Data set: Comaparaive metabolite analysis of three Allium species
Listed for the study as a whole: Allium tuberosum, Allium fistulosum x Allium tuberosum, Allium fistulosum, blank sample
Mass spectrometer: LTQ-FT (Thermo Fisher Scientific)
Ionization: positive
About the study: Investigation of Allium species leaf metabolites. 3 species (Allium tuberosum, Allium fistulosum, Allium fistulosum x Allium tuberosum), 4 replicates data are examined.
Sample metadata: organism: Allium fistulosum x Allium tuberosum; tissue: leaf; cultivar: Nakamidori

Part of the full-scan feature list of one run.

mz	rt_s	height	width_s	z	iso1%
701.401	3213	1.8e4	24	-	-
827.495	3213	1.7e4	10	-	-
1140.627	3215	2.1e4	16	-	-
1110.634	3219	3.4e4	15	2	87
602.431	3222	1.1e5	15	1	21
565.396	3222	1.7e4	12	-	-
565.407	3223	7.2e4	15	1	37
435.291	3223	4.5e4	13	-	-
583.407	3223	2.9e4	15	1	50
661.414	3225	2.3e4	18	-	-
784.599	3226	3.2e4	34	1	49
616.410	3228	6.3e4	26	-	-
1187.702	3228	1.9e4	32	-	-
753.556	3229	3.3e4	20	1	54
1187.198	3229	2.9e4	22	-	-
615.396	3229	2.8e4	20	-	-
1361.837	3231	3.7e4	20	-	-
381.037	3231	3.4e4	29	-	-
775.538	3231	2.8e4	49	1	56
1124.726	3231	2.6e4	12	-	-
770.582	3233	8.5e4	38	1	46
308.001	3233	3.9e4	14	-	-
617.410	3233	3.3e4	17	1	52
655.379	3234	3.0e4	14	-	-
1186.700	3234	2.0e4	27	-	-
823.610	3234	1.8e4	34	-	-
642.201	3234	1.7e4	30	-	-
1225.657	3234	1.7e4	19	-	-
1225.705	3236	8.9e4	28	1	76
850.258	3236	7.0e4	78	-	-
639.404	3236	6.1e4	27	1	50
309.998	3236	3.8e4	40	-	-
591.501	3236	3.2e4	27	1	34
866.268	3236	2.6e4	76	-	-
1363.843	3236	1.8e4	17	-	-
1119.736	3236	1.6e4	75	-	-
998.296	3237	3.5e4	78	-	-
628.186	3237	3.4e4	26	-	-
1132.748	3237	2.0e4	98	-	-
792.447	3237	1.7e4	73	-	-
791.511	3237	1.5e4	21	-	-
380.028	3239	2.7e4	31	-	-
1362.840	3241	3.2e4	22	-	-
1013.313	3241	3.0e4	58	-	-
1118.733	3241	2.9e4	45	-	-
612.170	3241	2.9e4	76	-	-
1140.626	3241	2.6e4	77	-	-
378.040	3242	3.5e4	6	-	-
600.425	3242	3.4e4	25	-	-
982.654	3242	2.2e4	23	-	-
641.517	3242	1.6e4	20	-	-
282.278	3244	6.2e4	19	-	-
865.272	3244	4.0e4	73	-	-
938.292	3244	3.8e4	73	-	-
810.438	3244	1.6e4	20	-	-
999.297	3245	2.7e4	103	-	-
1125.693	3247	1.1e5	78	-	-
1086.332	3247	4.5e4	45	-	-
1012.313	3247	3.8e4	73	-	-
1074.315	3247	3.2e4	98	-	-
1114.344	3247	1.6e4	28	1	111
1147.337	3247	1.5e4	24	-	-
382.030	3248	2.4e4	29	-	-
814.992	3248	2.3e4	34	-	-
1021.224	3248	2.0e4	50	1	71
816.990	3248	1.9e4	31	-	-
925.277	3250	3.6e4	76	-	-
872.187	3250	2.8e4	42	-	-
1019.226	3250	2.4e4	57	-	-
378.041	3251	4.0e4	8	-	-
718.427	3251	1.7e4	89	-	-
235.183	3253	1.0e5	6	-	-
283.283	3253	5.5e4	11	-	-
309.998	3253	4.0e4	34	-	-
1095.244	3253	3.2e4	49	-	-
1139.698	3253	2.6e4	73	1	65
815.218	3253	2.1e4	79	1	68
1388.857	3253	1.7e4	29	-	-
796.599	3255	6.9e4	34	-	-
1087.333	3255	3.9e4	75	1	88
308.001	3255	3.9e4	15	-	-
871.187	3255	3.8e4	67	-	-
813.376	3255	3.4e4	37	1	65
1020.226	3255	2.4e4	42	-	-
323.307	3255	1.8e4	14	-	-
1167.266	3255	1.7e4	33	1	100
853.253	3255	1.6e4	85	-	-
1073.317	3256	3.6e4	102	-	-
797.167	3256	2.8e4	73	1	65
810.615	3256	2.2e4	22	-	-
1078.272	3256	1.6e4	20	1	89
1387.854	3258	2.2e4	22	-	-
1075.315	3258	2.1e4	67	-	-
1123.755	3258	1.9e4	76	1	78
739.357	3259	3.8e4	39	-	-
617.517	3259	2.5e4	31	-	-
817.528	3259	1.8e4	14	-	-
1123.649	3261	9.7e4	78	1	67
864.273	3261	6.2e4	77	-	-
1093.246	3261	4.3e4	67	1	95
